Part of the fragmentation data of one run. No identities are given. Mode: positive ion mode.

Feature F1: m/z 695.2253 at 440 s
mz | 381.1106 | 365.1384 | 356.2797 | 343.1738 | 337.1005 | 290.1398 | 195.0543 | 189.0080 | 186.1250 | 164.0595
INTENSITY | 999 | 468 | 440 | 412 | 538 | 440 | 412 | 426 | 391 | 412

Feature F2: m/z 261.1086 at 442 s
mz | 261.1077 | 243.2317 | 243.2007 | 242.1355 | 203.0578 | 184.1017 | 181.0612 | 177.0739 | 160.1038 | 154.9000
INTENSITY | 999 | 174 | 201 | 174 | 197 | 170 | 205 | 225 | 217 | 263

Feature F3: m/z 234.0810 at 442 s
mz | 234.0818 | 202.0563 | 190.1025 | 188.9586
INTENSITY | 999 | 169 | 804 | 467

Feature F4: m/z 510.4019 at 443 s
mz | 475.3771 | 366.1463 | 365.1356 | 338.1177 | 337.1076 | 283.1795 | 205.1053 | 195.1428 | 166.1051 | 89.0606
INTENSITY | 242 | 237 | 869 | 246 | 999 | 197 | 327 | 282 | 233 | 264

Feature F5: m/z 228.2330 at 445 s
mz | 228.2328 | 211.0957 | 191.1815 | 189.1147 | 181.1846 | 158.9718 | 153.0872 | 151.1455 | 149.0611 | 134.0779
INTENSITY | 999 | 144 | 123 | 156 | 123 | 109 | 114 | 130 | 424 | 137

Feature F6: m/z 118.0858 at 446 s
mz | 118.0859 | 107.8379
INTENSITY | 999 | 12

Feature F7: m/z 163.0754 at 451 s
mz | 163.0715 | 136.0736 | 117.9566 | 114.9555 | 107.0588 | 105.0327 | 94.0260 | 91.0563
INTENSITY | 999 | 161 | 183 | 219 | 312 | 803 | 290 | 290

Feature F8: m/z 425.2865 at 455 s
mz | 425.2876 | 365.1406 | 293.1200 | 221.0442 | 199.0134 | 191.0630 | 180.9885 | 149.0412 | 134.0915 | 117.0947
INTENSITY | 999 | 156 | 208 | 128 | 122 | 139 | 244 | 139 | 128 | 126

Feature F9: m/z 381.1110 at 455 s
mz | 379.1563 | 355.3618 | 311.2525 | 299.8903 | 264.1201 | 254.9520 | 239.1291 | 223.1178 | 214.0110 | 168.1095
INTENSITY | 647 | 574 | 888 | 870 | 574 | 647 | 944 | 759 | 703 | 999

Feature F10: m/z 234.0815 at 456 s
mz | 234.0802 | 215.1670 | 199.1312 | 193.1459 | 175.0289 | 133.1035
INTENSITY | 999 | 347 | 242 | 620 | 568 | 431

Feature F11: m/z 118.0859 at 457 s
mz | 118.0841 | 101.0594
INTENSITY | 999 | 295

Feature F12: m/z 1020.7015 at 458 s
mz | 1020.7093 | 438.9183 | 338.1252 | 337.1078 | 328.1985 | 295.2339 | 285.2373 | 233.0937 | 178.1469 | 87.0415
INTENSITY | 999 | 263 | 253 | 401 | 296 | 296 | 296 | 296 | 311 | 277

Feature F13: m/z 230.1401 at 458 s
mz | 230.1395 | 197.0079 | 184.8903 | 165.9618 | 150.0598 | 148.0853 | 136.0622 | 108.0486
INTENSITY | 999 | 363 | 383 | 292 | 279 | 357 | 370 | 324

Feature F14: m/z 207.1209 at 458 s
mz | 207.1209 | 190.9834 | 166.1129 | 166.0949 | 165.1125 | 150.0646 | 149.0921 | 148.8204 | 147.0820 | 138.0963
INTENSITY | 999 | 468 | 468 | 420 | 611 | 404 | 317 | 166 | 254 | 119

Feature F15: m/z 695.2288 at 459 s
mz | 382.1285 | 381.1139 | 365.1352 | 353.0755 | 337.1028 | 329.2402 | 281.2430 | 177.0953 | 171.0320 | 123.0430
INTENSITY | 452 | 541 | 363 | 999 | 490 | 414 | 388 | 477 | 388 | 350

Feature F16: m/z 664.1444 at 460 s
mz | 484.8816 | 420.9677 | 353.0761 | 351.1187 | 337.1067 | 328.7462 | 315.7084 | 279.1932 | 233.1797 | 101.0915
INTENSITY | 327 | 400 | 999 | 370 | 448 | 346 | 322 | 322 | 370 | 390

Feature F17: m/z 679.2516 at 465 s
mz | 366.1403 | 365.1808 | 365.1372 | 339.1106 | 338.1078 | 337.1054
INTENSITY | 323 | 63 | 999 | 46 | 87 | 375

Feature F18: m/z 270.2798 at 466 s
mz | 270.2797 | 253.1017 | 235.0948 | 165.0104 | 149.0606 | 141.1734 | 134.0179 | 119.8904 | 97.1003 | 75.9860
INTENSITY | 999 | 103 | 137 | 113 | 135 | 109 | 79 | 13 | 41 | 94

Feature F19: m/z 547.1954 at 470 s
mz | 389.0911 | 339.1094 | 338.1125 | 337.1053 | 261.1148 | 237.0620 | 233.0784 | 148.9564 | 104.9165 | 88.9876
INTENSITY | 108 | 142 | 254 | 999 | 106 | 105 | 255 | 108 | 105 | 106

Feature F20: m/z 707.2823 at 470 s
mz | 705.4604 | 421.3732 | 367.1446 | 366.1379 | 365.2161 | 365.1358 | 337.1059 | 309.0089 | 184.0731 | 136.9495
INTENSITY | 153 | 148 | 185 | 417 | 146 | 999 | 217 | 144 | 185 | 155

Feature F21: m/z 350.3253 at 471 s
mz | 334.3093 | 293.2530 | 232.1237 | 184.0767 | 153.0085 | 151.0983 | 135.1041 | 135.0394 | 133.0922 | 89.0570
INTENSITY | 582 | 640 | 514 | 573 | 514 | 999 | 553 | 640 | 524 | 611

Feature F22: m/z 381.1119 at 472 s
mz | 379.1799 | 338.3462 | 335.0075 | 283.1933 | 234.1968 | 183.2103 | 175.0379 | 151.0672 | 147.9972 | 113.9223
INTENSITY | 527 | 999 | 490 | 472 | 453 | 518 | 564 | 435 | 463 | 592

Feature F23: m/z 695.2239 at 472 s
mz | 691.9987 | 382.1164 | 381.1123 | 356.2897 | 354.1192 | 352.8559 | 337.1061 | 330.3232 | 249.1142 | 175.1353
INTENSITY | 471 | 619 | 999 | 457 | 401 | 443 | 450 | 422 | 514 | 506

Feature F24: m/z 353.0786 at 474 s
mz | 353.0773 | 351.2144 | 351.1237 | 313.3010 | 292.0218 | 233.0542 | 218.9361 | 197.1139 | 147.0916 | 131.1021
INTENSITY | 999 | 610 | 268 | 246 | 342 | 221 | 368 | 216 | 307 | 329

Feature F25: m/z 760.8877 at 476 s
mz | 758.5604 | 532.3891 | 351.2107 | 328.2018 | 300.2311 | 215.1640 | 133.0851 | 108.0836 | 99.0867 | 87.0479
INTENSITY | 709 | 649 | 580 | 606 | 623 | 615 | 999 | 623 | 598 | 580

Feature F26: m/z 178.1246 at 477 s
mz | 178.1236 | 143.1025 | 139.0276 | 119.0474 | 114.9579 | 90.0860
INTENSITY | 999 | 235 | 244 | 158 | 179 | 235

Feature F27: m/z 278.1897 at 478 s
mz | 278.1911 | 259.1173 | 205.0997 | 155.0932 | 149.0229 | 133.1059 | 133.0737 | 105.0671 | 96.9632 | 94.0628
INTENSITY | 999 | 410 | 363 | 383 | 506 | 486 | 308 | 363 | 438 | 342

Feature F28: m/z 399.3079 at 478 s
mz | 399.3093 | 358.8478 | 356.9637 | 343.2214 | 342.9747 | 231.1282 | 220.8699 | 116.0688 | 109.1024 | 104.0406
INTENSITY | 999 | 374 | 381 | 427 | 381 | 420 | 381 | 397 | 747 | 420

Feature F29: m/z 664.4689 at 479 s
mz | 664.4625 | 365.1477 | 353.0781 | 349.2655 | 337.1019 | 302.7131 | 291.2148 | 259.9662 | 233.1795 | 98.9820
INTENSITY | 324 | 308 | 999 | 236 | 737 | 282 | 246 | 239 | 318 | 246

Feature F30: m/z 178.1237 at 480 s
mz | 178.1249 | 153.9394 | 119.0469
INTENSITY | 999 | 331 | 524

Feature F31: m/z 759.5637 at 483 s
mz | 505.3534 | 445.2313 | 438.7849 | 421.9565 | 337.1016 | 282.1936 | 204.1553 | 177.1110 | 157.1208 | 117.0921
INTENSITY | 910 | 999 | 620 | 790 | 749 | 637 | 612 | 677 | 709 | 733

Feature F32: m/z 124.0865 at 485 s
mz | 124.0864 | 83.0624
INTENSITY | 999 | 29

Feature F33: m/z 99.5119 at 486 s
mz | 98.0071 | 97.0080 | 90.3747
INTENSITY | 999 | 954 | 136

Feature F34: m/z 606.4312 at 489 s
mz | 482.3682 | 360.7636 | 359.2361 | 352.2588 | 291.2227 | 262.1084 | 255.9245 | 206.8887 | 186.1213 | 87.0446
INTENSITY | 318 | 270 | 314 | 318 | 278 | 250 | 258 | 250 | 302 | 999

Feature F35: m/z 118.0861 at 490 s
mz | 118.1186 | 118.0868 | 118.0495 | 117.9113
INTENSITY | 140 | 999 | 112 | 57

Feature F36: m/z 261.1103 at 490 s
mz | 261.1078 | 242.1230 | 225.1502 | 205.0824 | 190.0942 | 187.0995 | 176.0701 | 167.1082 | 125.0309 | 112.0732
INTENSITY | 999 | 295 | 258 | 274 | 210 | 295 | 295 | 188 | 269 | 295

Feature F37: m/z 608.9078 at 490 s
mz | 608.9074 | 494.0016 | 477.1686 | 365.1369 | 337.1092 | 294.1246 | 279.7112 | 200.1506 | 157.0997 | 87.0450
INTENSITY | 999 | 628 | 484 | 818 | 848 | 477 | 515 | 530 | 492 | 878

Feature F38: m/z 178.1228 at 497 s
mz | 178.1189 | 135.0856 | 133.9927 | 122.0396
INTENSITY | 999 | 145 | 30 | 275

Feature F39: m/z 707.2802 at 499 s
mz | 687.1334 | 367.1416 | 366.1373 | 365.1355 | 340.6778 | 337.1100 | 204.1443 | 188.1126 | 175.1326 | 108.0858
INTENSITY | 72 | 69 | 245 | 999 | 92 | 116 | 77 | 95 | 66 | 84

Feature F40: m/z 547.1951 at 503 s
mz | 338.1095 | 337.1044 | 325.6646 | 296.8551 | 235.1275 | 224.1672 | 219.2039 | 184.8903 | 120.0014 | 87.0424
INTENSITY | 117 | 999 | 109 | 120 | 125 | 111 | 114 | 112 | 117 | 161

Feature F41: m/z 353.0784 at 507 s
mz | 353.0802 | 351.2162 | 331.3141 | 313.2895 | 306.2613 | 296.1876 | 272.1566 | 163.1263 | 153.0944 | 115.1050
INTENSITY | 999 | 751 | 563 | 452 | 478 | 444 | 452 | 410 | 487 | 478

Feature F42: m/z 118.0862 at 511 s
mz | 118.0860 | 117.9610 | 117.1033
INTENSITY | 999 | 210 | 164

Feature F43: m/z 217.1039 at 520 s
mz | 217.1034 | 201.1052 | 192.1058 | 175.1114 | 160.0837 | 159.0692 | 141.9846 | 135.9207 | 135.0646
INTENSITY | 999 | 350 | 350 | 278 | 271 | 314 | 200 | 128 | 400

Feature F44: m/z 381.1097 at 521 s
mz | 379.1420 | 363.1908 | 361.2009 | 336.2814 | 335.2834 | 217.1629 | 196.1325 | 101.0733 | 97.1041 | 87.0423
INTENSITY | 639 | 622 | 605 | 570 | 596 | 535 | 552 | 631 | 570 | 999

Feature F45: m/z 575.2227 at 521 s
mz | 467.2933 | 447.2965 | 366.1353 | 365.1371 | 337.1040 | 285.2537 | 261.1043 | 244.1718 | 176.1386 | 137.1098
INTENSITY | 626 | 767 | 713 | 999 | 934 | 427 | 497 | 416 | 389 | 383

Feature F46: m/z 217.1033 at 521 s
mz | 217.1059 | 199.0861 | 179.0632 | 175.0928 | 172.1149 | 151.9429 | 132.0779 | 88.0523 | 80.9484
INTENSITY | 999 | 154 | 144 | 262 | 164 | 170 | 141 | 65 | 223

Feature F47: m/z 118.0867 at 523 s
mz | 118.0863 | 116.0666
INTENSITY | 999 | 194

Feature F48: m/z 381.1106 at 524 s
mz | 379.2453 | 363.3048 | 358.8966 | 247.8573 | 218.8743 | 217.9401 | 203.1173 | 185.8889 | 168.0450 | 165.0947
INTENSITY | 568 | 999 | 651 | 458 | 614 | 541 | 587 | 458 | 458 | 449

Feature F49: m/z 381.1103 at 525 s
mz | 379.1859 | 323.1264 | 242.8912 | 235.0007 | 213.0353 | 203.1318 | 195.1265 | 176.0652 | 121.0994 | 120.0059
INTENSITY | 890 | 765 | 625 | 999 | 796 | 890 | 859 | 749 | 640 | 718

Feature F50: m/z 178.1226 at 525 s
mz | 178.1205 | 138.0638 | 136.0832 | 120.0778 | 119.0475
INTENSITY | 999 | 477 | 484 | 409 | 522

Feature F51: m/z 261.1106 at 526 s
mz | 261.1138 | 257.9159 | 234.9002 | 226.1331 | 225.1477 | 202.0567 | 201.0886 | 171.7973 | 103.0516
INTENSITY | 999 | 154 | 168 | 185 | 182 | 98 | 126 | 94 | 189

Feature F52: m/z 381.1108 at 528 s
mz | 379.2063 | 367.3708 | 361.1981 | 345.1912 | 296.1914 | 247.1010 | 210.1150 | 195.1238 | 184.8878 | 83.9583
INTENSITY | 999 | 576 | 608 | 608 | 597 | 738 | 814 | 554 | 576 | 576

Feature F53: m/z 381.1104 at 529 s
mz | 379.1980 | 379.1729 | 365.2307 | 338.1043 | 280.2204 | 264.8734 | 215.0884 | 172.1099 | 172.0891 | 98.9859
INTENSITY | 662 | 675 | 831 | 999 | 732 | 633 | 662 | 802 | 943 | 760

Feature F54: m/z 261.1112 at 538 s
mz | 261.1118 | 244.1167 | 243.1208 | 230.1295 | 229.8672 | 209.1424 | 204.1305 | 202.1077 | 162.0747 | 159.1223
INTENSITY | 999 | 361 | 271 | 432 | 529 | 348 | 316 | 316 | 284 | 309

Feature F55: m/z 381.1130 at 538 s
mz | 379.4166 | 313.0233 | 297.1949 | 256.1251 | 195.1239 | 185.9843 | 177.1061 | 177.0638 | 176.0654 | 87.0455
INTENSITY | 596 | 581 | 387 | 380 | 418 | 441 | 496 | 426 | 620 | 999

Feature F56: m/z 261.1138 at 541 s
mz | 256.8854 | 243.1791 | 241.9871 | 239.0338 | 225.1384 | 218.0955 | 151.0769 | 136.0506 | 123.9420 | 101.8563
INTENSITY | 571 | 714 | 999 | 960 | 701 | 584 | 740 | 778 | 519 | 662

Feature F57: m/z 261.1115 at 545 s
mz | 219.1747 | 203.0752 | 190.1329 | 186.0762 | 177.0504 | 164.1207 | 158.9717 | 156.0826 | 136.9147 | 106.9481
INTENSITY | 511 | 488 | 809 | 607 | 595 | 678 | 488 | 999 | 809 | 666

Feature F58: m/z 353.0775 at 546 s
mz | 353.0774 | 351.2103 | 351.1647 | 333.1642 | 319.1462 | 244.9673 | 173.1515 | 164.1201 | 90.9766 | 85.0636
INTENSITY | 700 | 999 | 167 | 161 | 193 | 209 | 193 | 170 | 206 | 170

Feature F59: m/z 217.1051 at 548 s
mz | 217.1057 | 199.0974 | 191.0547 | 188.1178 | 174.1236 | 173.1074 | 170.9694 | 159.1218 | 148.9367 | 80.9474
INTENSITY | 999 | 177 | 250 | 219 | 62 | 250 | 31 | 255 | 276 | 219

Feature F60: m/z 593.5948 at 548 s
mz | 593.5975 | 338.1025 | 337.0961 | 327.3363 | 311.3091 | 310.3102 | 309.3286 | 299.3121 | 283.1460 | 195.1511
INTENSITY | 536 | 395 | 460 | 338 | 536 | 999 | 471 | 305 | 331 | 277

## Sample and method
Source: Homo sapiens
Instrument: maXis
Study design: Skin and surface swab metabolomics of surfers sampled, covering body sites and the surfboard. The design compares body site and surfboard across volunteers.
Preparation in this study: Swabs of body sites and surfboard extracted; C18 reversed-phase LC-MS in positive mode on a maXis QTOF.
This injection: material: skin swab: Ear; method: C18 reversed phase, positive mode, maXis
Dataset: Surferbiome Ireland
Keywords: surfer, american gut
MassIVE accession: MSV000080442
